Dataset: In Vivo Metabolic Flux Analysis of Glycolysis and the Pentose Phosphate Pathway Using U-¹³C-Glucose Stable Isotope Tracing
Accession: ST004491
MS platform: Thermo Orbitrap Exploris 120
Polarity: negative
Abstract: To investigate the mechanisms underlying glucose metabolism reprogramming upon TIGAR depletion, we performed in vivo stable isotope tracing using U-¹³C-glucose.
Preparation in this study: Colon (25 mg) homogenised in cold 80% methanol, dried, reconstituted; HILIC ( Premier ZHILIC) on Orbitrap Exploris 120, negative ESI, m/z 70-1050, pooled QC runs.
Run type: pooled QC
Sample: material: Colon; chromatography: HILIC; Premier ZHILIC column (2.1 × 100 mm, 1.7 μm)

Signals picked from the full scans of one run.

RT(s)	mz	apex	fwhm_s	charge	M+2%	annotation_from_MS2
331	115.004	1.0e6	6	-	-	C4H3O4-
332	71.014	3.8e5	4	-	-
332	111.009	3.5e5	6	1	-	C5H3O3-
333	135.030	1.5e7	6	1	1
333	89.024	1.3e6	11	-	-
333	85.029	6.7e5	5	1	-
333	103.004	3.2e5	2	-	-
333	75.009	2.2e6	4	1	1
333	78.959	6.5e5	5	-	-
333	96.960	3.5e5	2	-	-
334	85.004	3.1e5	2	-	-
336	78.959	2.5e7	2	1	1
336	152.986	6.6e5	2	-	-
336	96.970	4.1e7	3	1	1
336	78.959	3.7e7	2	1	1
337	121.016	2.9e5	9	-	-
337	133.014	3.0e7	2	-	-	Malic acid, C4H6O5 [M-H]-
337	120.032	2.9e6	5	-	-
337	71.014	2.1e6	2	-	-
337	135.042	3.6e5	23	-	-
337	96.020	3.4e5	12	-	-
337	116.007	3.3e5	2	-	-
338	78.959	2.8e7	4	-	-
338	121.016	2.7e5	5	-	-
339	133.014	3.8e7	10	1	1	Malic acid, C4H6O5 [M-H]-
339	115.004	1.4e7	11	1	-	C4H3O4-
339	71.014	2.6e6	6	-	-
339	72.993	6.3e5	4	-	-
339	96.972	3.6e5	5	-	-
339	120.032	2.9e6	10	-	-
339	80.002	3.5e5	3	-	-
339	89.024	1.4e6	6	-	-
340	133.019	3.0e5	10	1	-
341	80.002	3.3e5	12	-	-
341	96.960	4.0e5	2	-	-
342	112.052	7.6e5	7	1	10
342	75.009	4.7e5	2	-	-
343	78.959	1.6e7	4	-	-
343	140.012	9.1e6	3	-	-
344	87.009	3.2e5	5	-	-
